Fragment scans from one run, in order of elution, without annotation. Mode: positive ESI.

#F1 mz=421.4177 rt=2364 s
321.1172 / 999
221.0127 / 139
202.9729 / 126
322.1750 / 95

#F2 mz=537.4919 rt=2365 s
425.2165 / 999
465.2293 / 894
287.1267 / 698
271.1030 / 489
426.1935 / 273
466.2377 / 250
243.1042 / 225
331.1454 / 198
215.0412 / 132
303.1320 / 128
227.1091 / 125
200.0540 / 122
259.0239 / 83
213.0270 / 69
479.2405 / 62
361.2369 / 59
518.2303 / 48
214.0055 / 42
315.1874 / 41
230.1431 / 39
288.1433 / 38
407.1482 / 37

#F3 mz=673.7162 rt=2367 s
529.2650 / 999
383.1873 / 301
585.3064 / 246
530.2461 / 182
313.1631 / 128
401.1686 / 78
586.3077 / 40

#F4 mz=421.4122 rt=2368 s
321.1414 / 999
220.9888 / 141
202.9600 / 130
322.1273 / 111
361.0236 / 22
348.1744 / 21

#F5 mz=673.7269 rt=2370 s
529.2653 / 999
383.2224 / 234
585.3224 / 231
530.2711 / 175
401.2084 / 102
313.1776 / 99
586.2849 / 57
384.1867 / 25
385.1624 / 20

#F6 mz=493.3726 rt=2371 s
381.1817 / 999
243.0770 / 435
382.2004 / 139
287.1152 / 120
421.1732 / 93
259.0689 / 82
422.2006 / 61
215.0018 / 59
227.0915 / 55
475.2444 / 41
214.0716 / 39
456.2276 / 38
230.0920 / 29
260.1584 / 23

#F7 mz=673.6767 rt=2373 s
529.2590 / 999
585.3186 / 292
383.2016 / 272
530.2586 / 224
313.1435 / 137
401.2332 / 102
586.3538 / 44

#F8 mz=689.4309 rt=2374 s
685.4148 / 999
686.4584 / 649
446.2108 / 416
588.5270 / 380
669.5184 / 240
623.9939 / 209
440.2734 / 193
545.2346 / 185
630.4075 / 181
645.3434 / 178
542.4613 / 167
586.4019 / 161
392.3050 / 148
466.5247 / 147
670.3703 / 136
387.2732 / 135
540.3375 / 135
654.4922 / 130
574.2838 / 128
615.8993 / 125
375.1671 / 124
653.2467 / 124

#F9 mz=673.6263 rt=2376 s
529.2772 / 999
383.1923 / 350
585.3009 / 241
530.2991 / 188
313.1443 / 126
401.2357 / 94
585.4461 / 32
586.3236 / 23
257.0085 / 21

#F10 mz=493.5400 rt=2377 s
381.1638 / 999
243.0933 / 471
421.1895 / 433
382.1924 / 206
422.2201 / 105
227.0925 / 96
287.1208 / 92
259.0800 / 72
214.0882 / 51
244.1435 / 45
435.2475 / 42
317.1809 / 35
361.1053 / 35
423.1514 / 25
416.1607 / 24
306.0923 / 24
319.2004 / 23
260.0790 / 23
421.4257 / 23
367.2108 / 23
215.0970 / 22
432.3610 / 21

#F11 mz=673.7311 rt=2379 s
529.2804 / 999
585.3334 / 290
383.2040 / 228
313.1375 / 162
530.2522 / 119
401.2396 / 90
586.3719 / 75
402.1699 / 34
384.1994 / 31
441.2303 / 25
629.3306 / 23

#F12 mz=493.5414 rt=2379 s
381.1561 / 999
421.2220 / 581
243.0977 / 475
382.1440 / 274
422.2378 / 210
259.0490 / 205
287.1161 / 153
215.0035 / 116
430.8044 / 60
244.0113 / 60
361.2586 / 58
226.9974 / 48
471.8361 / 40
200.0981 / 40
475.4196 / 38
362.0887 / 34
353.3669 / 32
435.1596 / 31
458.1494 / 29
317.1182 / 27
431.2416 / 26
230.0546 / 26

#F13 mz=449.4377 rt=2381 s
337.1602 / 999
338.1381 / 177
215.0743 / 140
377.1390 / 90
243.0287 / 50
378.1758 / 46
386.7109 / 30
216.0988 / 25
274.2372 / 25

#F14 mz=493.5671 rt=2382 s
381.1662 / 999
421.2046 / 539
243.0993 / 407
422.2143 / 193
382.2125 / 130
287.1144 / 109
259.0419 / 70
244.1152 / 64
435.2154 / 47
227.0469 / 40
215.0896 / 34
335.0929 / 32
213.0251 / 26
347.2223 / 24
409.2442 / 21

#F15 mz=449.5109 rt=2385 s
337.1540 / 999
215.0168 / 224
377.1694 / 125
338.1638 / 111
243.0371 / 30
378.1465 / 27

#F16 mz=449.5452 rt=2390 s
337.1184 / 999
377.2059 / 298
338.1268 / 210
215.0508 / 73
378.1786 / 52
243.0811 / 41
386.7003 / 34
413.1772 / 26
381.2423 / 21

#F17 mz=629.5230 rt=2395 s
313.1313 / 999
339.1313 / 539
251.1223 / 100
340.1255 / 56
314.1566 / 51

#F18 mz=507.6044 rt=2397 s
444.2118 / 999
464.2801 / 594
444.7351 / 535
434.7169 / 494
375.1953 / 454
464.7707 / 378
331.1431 / 351
497.7887 / 328
463.1903 / 242
255.1208 / 179
497.3364 / 178
389.7421 / 163
445.2675 / 163
287.0935 / 157
313.0549 / 130
463.7737 / 124
397.7129 / 120
385.0882 / 119
417.1821 / 106
459.3386 / 106
478.2110 / 104
339.1121 / 96

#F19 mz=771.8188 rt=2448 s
685.4004 / 999
507.2708 / 574
686.3674 / 373
645.3618 / 224
419.2443 / 181
287.1615 / 173
551.2897 / 154
479.2847 / 144
271.1430 / 138
331.2078 / 130
391.2067 / 114
508.2723 / 103
523.2709 / 98
375.1834 / 89
315.2263 / 74
699.3854 / 72
435.2855 / 68
347.1179 / 62
403.2595 / 60
243.1422 / 56
301.0771 / 47
463.2673 / 47

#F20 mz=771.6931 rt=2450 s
685.4210 / 999
507.2992 / 543
686.4222 / 291
419.2397 / 227
645.3587 / 223
551.3400 / 211
523.3075 / 190
331.2073 / 182
375.2217 / 138
315.1663 / 116
463.2342 / 106
271.0866 / 102
508.2988 / 95
435.2455 / 91
479.2836 / 90
287.1802 / 87
359.2817 / 69
699.3969 / 67
403.2816 / 58
347.1970 / 56
259.1099 / 54
391.2236 / 51

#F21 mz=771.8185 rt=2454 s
685.3975 / 999
507.2642 / 498
686.3947 / 340
419.2316 / 281
645.4203 / 261
287.1057 / 206
523.2832 / 200
479.2759 / 141
331.1555 / 137
375.2200 / 126
508.2909 / 119
435.2325 / 117
315.1343 / 109
391.2118 / 102
243.1096 / 83
271.1645 / 79
359.2215 / 76
347.2256 / 71
463.3022 / 69
551.3052 / 67
646.4594 / 62
480.2438 / 58

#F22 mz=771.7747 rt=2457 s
685.3843 / 999
507.2775 / 413
686.3882 / 306
419.2299 / 191
645.3418 / 143
523.3070 / 136
331.1687 / 124
479.2589 / 116
391.1190 / 114
271.0799 / 112
375.2106 / 106
463.2359 / 104
508.2681 / 95
287.1307 / 94
315.1520 / 82
243.1218 / 77
303.1011 / 76
359.2457 / 61
420.2650 / 51
345.2211 / 47
257.0852 / 44
272.1695 / 43

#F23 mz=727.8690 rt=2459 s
641.3608 / 999
463.2501 / 494
642.3708 / 489
601.3367 / 351
287.1307 / 234
507.2996 / 178
479.2480 / 169
271.1254 / 143
419.2114 / 117
315.1542 / 112
391.1823 / 108
435.2656 / 99
243.1043 / 97
375.2028 / 97
464.2465 / 94
602.3390 / 90
331.1555 / 80
508.3478 / 78
655.3757 / 68
347.1172 / 67
303.1304 / 61
257.0852 / 48

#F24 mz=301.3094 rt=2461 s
245.0271 / 999

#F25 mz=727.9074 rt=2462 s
641.4001 / 999
463.2549 / 499
601.3350 / 313
375.2116 / 287
642.3695 / 270
287.1465 / 219
331.1857 / 202
507.2700 / 170
271.1366 / 163
435.2554 / 157
391.2029 / 151
479.2582 / 149
243.0607 / 127
602.3619 / 120
464.2623 / 107
315.1820 / 101
655.4427 / 100
359.2213 / 74
419.2732 / 71
301.2079 / 59
257.1590 / 55
273.0694 / 52

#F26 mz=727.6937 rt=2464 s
641.3750 / 999
463.2403 / 485
601.3062 / 321
642.3630 / 300
287.1089 / 294
375.1820 / 223
271.1272 / 176
479.2569 / 148
315.1471 / 126
435.2134 / 120
507.2389 / 119
243.0708 / 111
419.2585 / 103
257.1030 / 98
391.1850 / 96
347.2070 / 93
602.3051 / 78
331.1348 / 75
359.2044 / 65
464.2538 / 63
655.3740 / 47
481.3018 / 44

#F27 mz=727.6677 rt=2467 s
641.3532 / 999
463.2764 / 408
375.1670 / 283
642.3541 / 252
601.3300 / 240
287.1285 / 218
271.1320 / 145
479.2484 / 138
243.1141 / 113
464.2404 / 105
507.2698 / 91
331.1678 / 91
391.1375 / 86
419.2441 / 78
435.2243 / 76
447.2609 / 57
259.1028 / 47
273.1033 / 45
315.2279 / 42
303.1253 / 39
403.2263 / 36
376.1631 / 35

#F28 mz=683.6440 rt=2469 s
597.3269 / 999
419.2263 / 540
557.3090 / 333
598.3482 / 281
331.1845 / 227
435.2190 / 172
271.1541 / 151
243.0983 / 150
347.1822 / 131
287.1446 / 130
463.2280 / 120
315.1508 / 108
558.3782 / 99
375.1609 / 85
420.2709 / 78
611.3667 / 77
257.1431 / 74
391.1665 / 70
259.0766 / 65
273.1242 / 46
332.1830 / 45
301.2273 / 31

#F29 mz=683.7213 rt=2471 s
597.3260 / 999
557.3126 / 450
419.2283 / 407
598.3495 / 285
243.1064 / 158
435.1987 / 155
331.1230 / 122
391.1965 / 120
287.1163 / 118
463.2164 / 106
271.1398 / 94
257.0959 / 76
558.3149 / 76
375.1752 / 69
347.1681 / 64
436.1978 / 58
259.1380 / 53
315.1582 / 51
301.1631 / 46
227.0618 / 45
420.2357 / 37
303.1062 / 37

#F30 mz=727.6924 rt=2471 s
641.3838 / 999
463.3031 / 508
642.3780 / 326
287.1109 / 281
601.3643 / 274
479.2543 / 255
375.2174 / 218
331.1971 / 195
271.1226 / 157
435.2239 / 143
243.0850 / 130
507.2382 / 113
315.1367 / 106
419.2404 / 89
391.1511 / 80
376.2528 / 71
464.2355 / 66
655.3227 / 64
257.1047 / 54
602.3582 / 54
288.1466 / 53
303.1093 / 52

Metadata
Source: Salinispora
Mass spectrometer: amaZon X
Preparation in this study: Crude extracts of Salinispora cultures analysed by LC-MS/MS in positive mode on an amaZon X ion-trap instrument.
Material: crude extract of culture
Method: positive mode, amaZon X ion trap
Data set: Salinispora species from Brazil
